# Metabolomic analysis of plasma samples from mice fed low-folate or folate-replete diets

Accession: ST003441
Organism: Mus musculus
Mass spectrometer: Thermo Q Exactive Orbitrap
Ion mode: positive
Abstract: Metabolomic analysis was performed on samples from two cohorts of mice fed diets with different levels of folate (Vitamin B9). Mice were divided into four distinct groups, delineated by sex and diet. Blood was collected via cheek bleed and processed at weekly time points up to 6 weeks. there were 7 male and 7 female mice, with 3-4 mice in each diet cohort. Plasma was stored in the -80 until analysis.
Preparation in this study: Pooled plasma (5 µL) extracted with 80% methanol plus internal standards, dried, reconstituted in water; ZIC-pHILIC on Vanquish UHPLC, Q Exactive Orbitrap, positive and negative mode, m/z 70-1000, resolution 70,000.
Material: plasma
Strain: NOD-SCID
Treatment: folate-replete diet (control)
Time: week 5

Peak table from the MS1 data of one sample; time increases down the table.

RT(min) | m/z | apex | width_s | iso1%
12.55 | 236.998 | 5.0e5 | 13 | -
12.55 | 402.226 | 1.5e5 | 9 | -
12.55 | 278.012 | 1.1e5 | 7 | -
12.57 | 776.706 | 2.0e5 | 12 | -
12.61 | 131.107 | 3.4e5 | 521 | -
12.61 | 70.065 | 3.2e5 | 18 | -
12.61 | 165.088 | 2.4e5 | 38 | -
12.61 | 189.149 | 1.2e5 | 84 | -
12.63 | 155.079 | 2.1e5 | 15 | -
12.63 | 344.184 | 2.0e5 | 15 | -
12.63 | 776.569 | 1.4e5 | 9 | -
12.64 | 212.105 | 2.3e5 | 19 | -
12.64 | 165.114 | 2.2e5 | 103 | -
12.64 | 177.061 | 1.5e5 | 17 | -
12.64 | 161.079 | 1.5e5 | 33 | -
12.64 | 140.143 | 1.3e5 | 17 | -
12.64 | 125.090 | 1.3e5 | 42 | -
12.66 | 189.135 | 5.1e5 | 19 | -
12.66 | 420.319 | 2.5e5 | 519 | -
12.66 | 103.955 | 1.5e5 | 65 | -
12.70 | 126.103 | 1.5e5 | 50 | -
12.72 | 84.044 | 9.5e4 | 310 | -
12.74 | 139.050 | 8.6e4 | 35 | -
12.78 | 137.071 | 1.9e5 | 20 | -
12.78 | 241.155 | 9.9e4 | 6 | -
12.80 | 130.159 | 1.1e5 | 22 | -
12.86 | 372.216 | 1.1e5 | 12 | -
12.86 | 171.138 | 9.4e4 | 59 | -
12.88 | 248.170 | 2.8e5 | 88 | -
12.88 | 236.073 | 1.4e5 | 44 | -
12.88 | 302.182 | 1.0e5 | 13 | -
12.88 | 115.095 | 1.0e5 | 295 | -
12.88 | 208.154 | 9.9e4 | 116 | -
12.88 | 110.071 | 9.4e4 | 13 | -
12.88 | 131.090 | 8.0e4 | 12 | -
12.90 | 186.124 | 9.8e4 | 34 | -
12.92 | 798.726 | 2.1e5 | 6 | -
12.92 | 212.106 | 1.8e5 | 25 | -
12.92 | 405.199 | 1.8e5 | 44 | -
12.92 | 175.119 | 9.4e4 | 27 | -
12.92 | 241.155 | 9.1e4 | 29 | -
12.94 | 803.232 | 7.8e4 | 10 | -
12.96 | 834.601 | 8.3e4 | 25 | -
12.96 | 199.169 | 7.3e4 | 63 | -
12.98 | 447.347 | 7.0e4 | 7 | -
13.00 | 212.087 | 2.4e5 | 20 | -
13.00 | 164.930 | 1.4e5 | 53 | -
13.00 | 135.097 | 1.4e5 | 14 | -
13.00 | 135.107 | 1.2e5 | 23 | -
13.02 | 142.948 | 1.4e5 | 51 | -
13.02 | 212.176 | 9.6e4 | 23 | -
13.02 | 278.903 | 8.2e4 | 32 | -
13.04 | 193.095 | 1.0e5 | 23 | -
13.04 | 226.180 | 7.9e4 | 33 | -
13.06 | 250.051 | 7.3e5 | 40 | -
13.06 | 261.121 | 9.6e4 | 27 | -
13.06 | 312.178 | 6.4e4 | 10 | -
13.08 | 212.108 | 1.7e5 | 21 | -
13.08 | 220.925 | 1.3e5 | 53 | -
13.08 | 195.123 | 7.2e4 | 42 | -
13.08 | 74.096 | 6.6e4 | 34 | -
13.10 | 144.928 | 1.6e5 | 52 | -
13.10 | 322.910 | 6.9e4 | 27 | -
13.13 | 164.067 | 1.0e5 | 73 | -
13.13 | 145.986 | 7.4e4 | 17 | -
13.13 | 244.933 | 6.4e4 | 23 | -
13.15 | 80.049 | 9.3e4 | 125 | -
13.15 | 190.050 | 6.7e4 | 57 | -
13.17 | 128.954 | 6.4e5 | 53 | -
13.17 | 157.084 | 1.5e5 | 50 | -
13.17 | 396.916 | 1.4e5 | 49 | -
13.17 | 382.876 | 1.1e5 | 38 | -
13.17 | 82.014 | 7.2e4 | 45 | -
13.17 | 249.185 | 6.9e4 | 70 | -
13.17 | 151.097 | 6.1e4 | 29 | -
13.17 | 151.112 | 6.0e4 | 40 | -
13.19 | 135.107 | 1.6e5 | 17 | -
13.19 | 304.899 | 1.1e5 | 35 | -
13.19 | 135.143 | 7.5e4 | 19 | -
13.19 | 116.115 | 6.8e4 | 40 | -
13.19 | 331.002 | 6.5e4 | 47 | -
13.23 | 391.960 | 1.1e5 | 44 | -
13.23 | 400.887 | 8.9e4 | 29 | -
13.27 | 375.937 | 6.1e4 | 11 | -
13.29 | 384.221 | 7.5e4 | 57 | -
13.31 | 141.051 | 6.3e4 | 47 | -
13.37 | 139.018 | 6.7e4 | 51 | -
13.39 | 308.091 | 1.1e5 | 16 | -
13.51 | 246.181 | 6.2e4 | 15 | -
13.53 | 130.081 | 1.1e5 | 10 | -
13.55 | 147.106 | 1.4e5 | 8 | -
13.57 | 163.075 | 7.4e4 | 46 | -
13.57 | 420.332 | 7.0e4 | 30 | -
13.57 | 135.109 | 6.5e4 | 13 | -
13.59 | 130.081 | 1.3e5 | 21 | -
13.59 | 975.277 | 9.2e4 | 6 | -
13.59 | 353.147 | 8.1e4 | 19 | -
13.59 | 130.047 | 7.1e4 | 16 | -
13.59 | 413.164 | 6.6e4 | 10 | -
13.59 | 393.290 | 6.0e4 | 19 | -
13.61 | 147.107 | 1.7e5 | 13 | -
13.61 | 85.084 | 1.1e5 | 21 | -
13.61 | 101.107 | 8.6e4 | 24 | -
13.61 | 147.160 | 8.3e4 | 22 | -
13.61 | 130.126 | 7.1e4 | 16 | -
13.61 | 527.252 | 7.1e4 | 15 | -
13.61 | 130.106 | 6.2e4 | 15 | -
13.63 | 315.187 | 2.2e5 | 16 | -
13.63 | 147.118 | 1.4e5 | 17 | -
13.63 | 207.051 | 1.3e5 | 25 | -
13.63 | 90.095 | 1.2e5 | 18 | -
13.63 | 130.091 | 1.1e5 | 22 | -
13.63 | 331.165 | 9.5e4 | 18 | -
13.63 | 154.124 | 9.5e4 | 25 | -
13.63 | 251.135 | 9.3e4 | 28 | -
13.63 | 112.076 | 7.0e4 | 27 | -
13.65 | 359.164 | 2.9e5 | 21 | -
13.67 | 148.110 | 2.0e5 | 17 | -
13.67 | 337.169 | 1.4e5 | 17 | -
13.69 | 358.200 | 2.5e5 | 28 | -
13.69 | 210.109 | 1.5e5 | 23 | -
13.69 | 209.075 | 1.4e5 | 34 | -
13.69 | 135.097 | 1.2e5 | 12 | -
13.69 | 199.091 | 1.1e5 | 24 | -
13.69 | 363.046 | 1.1e5 | 29 | -
13.69 | 136.100 | 1.1e5 | 13 | -
13.69 | 131.083 | 1.1e5 | 21 | -
13.69 | 102.091 | 8.2e4 | 36 | -
13.69 | 175.090 | 7.3e4 | 56 | -
13.71 | 177.109 | 1.6e5 | 19 | -
13.71 | 226.086 | 1.1e5 | 33 | -
13.71 | 249.067 | 7.7e4 | 25 | -
13.71 | 267.113 | 7.0e4 | 24 | -
13.71 | 273.068 | 6.4e4 | 17 | -
13.73 | 402.164 | 1.1e5 | 22 | -
13.73 | 185.069 | 1.1e5 | 18 | -
13.75 | 137.117 | 7.6e4 | 18 | -
13.75 | 97.040 | 6.8e4 | 40 | -
13.77 | 225.052 | 6.8e4 | 25 | -
13.81 | 151.097 | 6.9e4 | 7 | -
13.81 | 160.076 | 6.5e4 | 8 | -
13.83 | 231.069 | 1.7e5 | 36 | -
13.83 | 975.065 | 9.0e4 | 8 | -
13.85 | 400.887 | 6.5e4 | 13 | -
13.87 | 168.069 | 7.3e4 | 18 | -
13.89 | 974.990 | 1.4e5 | 12 | 78
13.91 | 758.662 | 1.1e5 | 10 | -
13.91 | 803.643 | 1.1e5 | 6 | -
13.91 | 447.347 | 6.7e4 | 51 | -
13.93 | 803.230 | 2.1e5 | 11 | -
13.93 | 382.877 | 8.2e4 | 21 | -
13.93 | 135.143 | 8.1e4 | 40 | -
13.95 | 910.126 | 2.6e5 | 10 | -
13.95 | 758.773 | 1.5e5 | 11 | -
13.95 | 918.195 | 1.0e5 | 11 | -
13.95 | 220.925 | 7.5e4 | 27 | -
13.97 | 853.556 | 3.4e5 | 19 | -
13.97 | 910.262 | 2.2e5 | 17 | -
13.97 | 975.421 | 2.0e5 | 29 | -
13.97 | 918.460 | 1.6e5 | 14 | -
13.97 | 910.730 | 8.5e4 | 6 | -
13.97 | 405.199 | 8.4e4 | 24 | -
13.97 | 116.115 | 6.7e4 | 11 | -
13.99 | 803.466 | 1.8e5 | 16 | -
13.99 | 853.682 | 1.6e5 | 7 | -
13.99 | 794.925 | 1.1e5 | 7 | -
14.01 | 803.289 | 2.8e5 | 12 | -
14.01 | 135.107 | 1.4e5 | 41 | -
14.01 | 853.745 | 1.3e5 | 6 | -
14.01 | 212.106 | 1.1e5 | 16 | -
14.01 | 974.205 | 1.0e5 | 10 | -
14.01 | 91.075 | 8.6e4 | 58 | -
14.01 | 135.060 | 7.7e4 | 51 | -
14.01 | 278.903 | 6.4e4 | 12 | -
14.03 | 853.369 | 3.6e5 | 10 | -
14.03 | 910.461 | 3.6e5 | 14 | -
14.03 | 910.192 | 3.4e5 | 5 | -
14.03 | 803.348 | 3.2e5 | 11 | -
14.03 | 853.433 | 3.2e5 | 22 | -
14.03 | 803.525 | 1.9e5 | 13 | -
14.03 | 853.619 | 1.8e5 | 28 | -
14.03 | 975.348 | 1.5e5 | 16 | -
14.03 | 918.392 | 1.4e5 | 12 | -
14.05 | 803.583 | 1.3e5 | 7 | -
14.05 | 82.014 | 8.0e4 | 7 | -
14.07 | 853.179 | 1.5e5 | 11 | -
14.07 | 983.852 | 1.2e5 | 12 | -
14.09 | 175.111 | 4.5e5 | 14 | -
14.09 | 70.065 | 2.6e5 | 8 | -
14.09 | 975.277 | 2.5e5 | 23 | -
14.09 | 910.327 | 2.1e5 | 12 | -
14.09 | 861.058 | 2.0e5 | 13 | -
14.09 | 175.129 | 1.9e5 | 23 | -
14.09 | 167.104 | 1.4e5 | 23 | -
14.09 | 795.092 | 9.1e4 | 12 | -
14.11 | 386.206 | 4.7e5 | 20 | -
14.11 | 175.125 | 3.5e5 | 18 | -
14.11 | 758.885 | 1.7e5 | 17 | -
14.11 | 915.659 | 1.6e5 | 12 | -
14.11 | 175.132 | 1.3e5 | 19 | -
14.11 | 159.096 | 8.5e4 | 14 | -
14.13 | 175.057 | 2.5e5 | 19 | -
14.13 | 226.180 | 8.3e4 | 10 | -
14.15 | 975.137 | 2.9e5 | 10 | -
14.15 | 803.409 | 2.8e5 | 8 | -
14.15 | 910.528 | 1.5e5 | 24 | -
14.17 | 219.083 | 7.3e5 | 19 | -
14.17 | 116.071 | 4.2e5 | 28 | -
14.17 | 70.065 | 2.8e5 | 16 | -
14.17 | 371.212 | 2.3e5 | 12 | -
14.17 | 853.679 | 2.3e5 | 6 | -
14.17 | 179.090 | 2.3e5 | 19 | -
14.17 | 135.107 | 1.2e5 | 27 | -
14.17 | 229.091 | 1.1e5 | 17 | -
14.17 | 393.194 | 9.8e4 | 7 | -
14.17 | 241.065 | 7.3e4 | 10 | -
14.19 | 853.494 | 2.4e5 | 13 | -
14.19 | 207.109 | 2.1e5 | 19 | -
14.19 | 184.130 | 1.7e5 | 18 | -
14.19 | 157.108 | 1.6e5 | 22 | -
14.19 | 235.057 | 1.5e5 | 18 | -
14.19 | 213.075 | 1.3e5 | 17 | -
14.19 | 408.188 | 7.3e4 | 6 | -
14.19 | 121.966 | 6.9e4 | 19 | -
14.19 | 195.123 | 6.4e4 | 10 | -
14.21 | 175.111 | 4.6e5 | 25 | -
14.21 | 860.744 | 1.3e5 | 7 | -
14.21 | 253.096 | 1.3e5 | 23 | -
14.21 | 238.115 | 1.3e5 | 23 | -
14.21 | 138.105 | 1.3e5 | 22 | -
14.21 | 387.210 | 8.9e4 | 12 | -
14.21 | 396.215 | 7.5e4 | 11 | -
14.21 | 180.074 | 7.1e4 | 8 | -
14.23 | 975.206 | 1.5e5 | 10 | -
14.23 | 259.075 | 9.1e4 | 19 | -
14.25 | 184.124 | 5.1e5 | 24 | -
14.25 | 930.535 | 1.3e5 | 19 | -
14.25 | 434.334 | 8.7e4 | 167 | -
14.27 | 975.062 | 1.1e5 | 22 | -
14.27 | 975.348 | 9.5e4 | 19 | -
14.27 | 185.119 | 8.7e4 | 19 | -
14.27 | 447.347 | 6.4e4 | 10 | -
14.29 | 931.297 | 1.3e5 | 8 | -
14.32 | 137.106 | 1.2e5 | 63 | -
14.32 | 97.040 | 7.5e4 | 24 | -
14.34 | 910.128 | 1.1e5 | 13 | 97
14.34 | 135.097 | 9.9e4 | 16 | -
14.36 | 853.494 | 7.9e4 | 6 | -
14.36 | 244.933 | 6.5e4 | 39 | -
14.38 | 135.096 | 1.4e5 | 174 | -
14.38 | 803.172 | 1.0e5 | 11 | -
14.38 | 226.180 | 6.2e4 | 21 | -
14.40 | 822.217 | 7.4e4 | 11 | -
14.42 | 853.556 | 1.0e5 | 11 | -
14.44 | 151.112 | 6.0e4 | 18 | -
14.46 | 975.277 | 9.0e4 | 7 | -
14.46 | 845.047 | 6.9e4 | 8 | -
14.48 | 659.377 | 1.4e5 | 19 | -
14.48 | 141.051 | 6.8e4 | 31 | -
14.50 | 161.096 | 6.0e4 | 10 | -
14.52 | 331.002 | 6.2e4 | 11 | -
14.56 | 212.105 | 1.0e5 | 16 | -
14.56 | 91.075 | 7.6e4 | 21 | -
14.56 | 116.115 | 7.1e4 | 13 | -
14.58 | 142.948 | 9.3e4 | 101 | -
14.58 | 171.138 | 8.5e4 | 23 | -
14.60 | 139.018 | 7.4e4 | 29 | -
14.62 | 220.925 | 7.5e4 | 69 | -
14.62 | 150.121 | 7.0e4 | 46 | -
14.64 | 189.135 | 2.8e5 | 18 | -
14.64 | 810.596 | 9.8e4 | 6 | -
14.66 | 142.086 | 6.0e4 | 18 | -
14.68 | 803.645 | 1.0e5 | 12 | -
14.68 | 617.178 | 6.6e4 | 17 | -
14.70 | 135.106 | 1.3e5 | 24 | -
14.70 | 199.169 | 7.1e4 | 32 | -
14.70 | 215.094 | 6.2e4 | 16 | -
14.70 | 163.075 | 6.1e4 | 8 | -
14.72 | 212.104 | 1.4e5 | 25 | -
14.72 | 135.107 | 1.3e5 | 30 | -
14.72 | 218.936 | 8.3e4 | 23 | -
14.74 | 136.076 | 7.6e4 | 113 | -
14.76 | 384.221 | 7.4e4 | 63 | -
14.76 | 975.206 | 7.0e4 | 11 | -
14.76 | 158.118 | 6.4e4 | 15 | -
14.78 | 74.096 | 6.2e4 | 27 | -
14.80 | 616.175 | 1.6e5 | 36 | -
14.82 | 308.098 | 8.4e4 | 50 | -
14.82 | 186.124 | 7.0e4 | 13 | -
14.82 | 233.968 | 6.4e4 | 11 | -
14.88 | 115.075 | 6.2e4 | 15 | -
14.90 | 673.229 | 6.2e5 | 111 | -
14.92 | 161.096 | 6.0e4 | 10 | -
15.02 | 141.051 | 6.9e4 | 22 | -
15.02 | 378.901 | 6.1e4 | 11 | -
15.04 | 674.231 | 2.0e5 | 102 | -
15.04 | 839.841 | 8.0e4 | 12 | -
15.04 | 190.050 | 6.7e4 | 19 | -
15.08 | 136.076 | 8.8e4 | 21 | -
15.08 | 366.139 | 7.9e4 | 28 | -
15.10 | 186.124 | 7.3e4 | 13 | -
15.12 | 135.106 | 1.2e5 | 33 | -
15.12 | 128.071 | 8.7e4 | 171 | -
15.18 | 304.899 | 1.4e5 | 223 | -
15.18 | 97.991 | 1.3e5 | 305 | -
15.18 | 82.014 | 8.0e4 | 84 | -
15.18 | 162.929 | 7.9e4 | 47 | -
15.20 | 138.055 | 3.7e5 | 102 | -
15.20 | 144.066 | 1.3e5 | 253 | -
15.20 | 121.028 | 8.9e4 | 86 | -
15.20 | 978.227 | 8.3e4 | 11 | -
15.24 | 290.087 | 2.2e5 | 70 | -
15.24 | 249.185 | 7.9e4 | 73 | -
15.29 | 974.870 | 8.2e4 | 13 | -
15.29 | 130.159 | 7.5e4 | 19 | -
15.33 | 115.075 | 7.6e4 | 24 | -
15.33 | 274.931 | 6.6e4 | 11 | -
15.35 | 965.007 | 6.8e4 | 6 | -
15.37 | 384.220 | 7.4e4 | 27 | -
15.41 | 97.040 | 7.2e4 | 12 | -
15.41 | 80.049 | 6.2e4 | 10 | -
15.43 | 163.075 | 6.7e4 | 8 | -
15.45 | 218.936 | 6.9e4 | 32 | -
15.49 | 135.097 | 1.2e5 | 35 | -
15.51 | 164.067 | 1.1e5 | 199 | -
15.51 | 136.076 | 8.4e4 | 31 | -
15.51 | 96.957 | 5.9e4 | 11 | -
15.53 | 787.601 | 9.9e4 | 10 | -
15.55 | 391.960 | 1.3e5 | 151 | -
15.61 | 162.076 | 7.5e4 | 41 | -
15.63 | 233.915 | 6.4e4 | 12 | -
15.65 | 126.055 | 1.0e5 | 138 | -
15.67 | 219.195 | 7.0e4 | 13 | -
15.67 | 331.002 | 6.5e4 | 17 | -
15.69 | 163.075 | 7.9e4 | 10 | -
15.71 | 212.013 | 9.8e4 | 41 | -
15.71 | 154.044 | 8.0e4 | 27 | -
15.73 | 213.160 | 7.1e4 | 12 | -
15.75 | 175.090 | 7.8e4 | 35 | -
15.75 | 220.925 | 7.7e4 | 10 | -
15.77 | 306.852 | 1.2e5 | 21 | -
15.79 | 262.888 | 5.3e5 | 18 | -
15.79 | 284.870 | 3.0e5 | 18 | -
15.79 | 212.081 | 8.6e4 | 58 | -
15.79 | 97.040 | 6.8e4 | 10 | -
15.79 | 80.049 | 6.7e4 | 19 | -
15.79 | 130.050 | 6.4e4 | 27 | -
15.81 | 400.887 | 1.1e5 | 201 | -
15.81 | 251.047 | 6.0e4 | 11 | -
15.83 | 342.854 | 1.3e5 | 15 | -
15.85 | 337.899 | 2.6e5 | 18 | -
15.85 | 212.176 | 1.2e5 | 87 | -
15.85 | 115.075 | 7.7e4 | 35 | -
15.85 | 364.836 | 7.0e4 | 7 | -
15.87 | 352.909 | 9.1e4 | 110 | -
15.87 | 251.000 | 6.3e4 | 11 | -
15.89 | 212.015 | 9.2e4 | 8 | -
15.89 | 219.196 | 7.6e4 | 6 | -
15.93 | 173.117 | 1.1e5 | 162 | -
15.95 | 135.107 | 1.4e5 | 35 | -
15.95 | 249.185 | 7.3e4 | 21 | -
15.95 | 213.146 | 6.2e4 | 13 | -
15.97 | 162.076 | 8.2e4 | 114 | -
15.99 | 156.077 | 2.9e5 | 142 | -
15.99 | 135.143 | 8.1e4 | 137 | -
15.99 | 378.901 | 7.9e4 | 17 | -
16.01 | 121.028 | 8.6e4 | 38 | -
16.01 | 82.014 | 8.3e4 | 53 | -
16.03 | 80.049 | 7.2e4 | 41 | -
16.05 | 141.051 | 6.8e4 | 6 | -
16.05 | 220.925 | 6.1e4 | 8 | -
16.07 | 116.115 | 6.6e4 | 15 | -
16.09 | 133.086 | 9.1e4 | 159 | -
16.09 | 190.050 | 8.3e4 | 48 | -
16.09 | 240.142 | 7.7e4 | 27 | -
16.11 | 616.175 | 7.7e4 | 15 | -
16.11 | 139.018 | 7.5e4 | 61 | -
16.13 | 396.916 | 1.6e5 | 166 | -
16.13 | 384.220 | 8.0e4 | 12 | -
16.15 | 218.936 | 8.7e4 | 93 | -
16.17 | 125.071 | 6.5e5 | 305 | -
16.17 | 213.094 | 1.9e5 | 91 | -
16.17 | 97.040 | 9.2e4 | 42 | -
16.17 | 150.121 | 7.5e4 | 52 | -
16.17 | 420.332 | 7.3e4 | 15 | -
16.17 | 251.000 | 6.9e4 | 29 | -
16.19 | 257.149 | 1.4e5 | 155 | -
16.19 | 151.097 | 8.6e4 | 38 | -
16.19 | 91.075 | 7.2e4 | 29 | -
16.19 | 141.051 | 6.2e4 | 28 | -
16.21 | 168.069 | 2.6e5 | 119 | -
16.21 | 136.076 | 8.0e4 | 35 | -
16.23 | 434.334 | 6.9e4 | 22 | -
16.27 | 171.138 | 1.2e5 | 174 | -
16.27 | 212.081 | 1.1e5 | 27 | -
16.27 | 129.066 | 6.6e4 | 16 | -
16.35 | 96.957 | 8.1e4 | 15 | -
16.35 | 786.598 | 7.4e4 | 21 | -
16.35 | 137.096 | 6.2e4 | 15 | -
16.37 | 193.095 | 2.7e5 | 104 | -
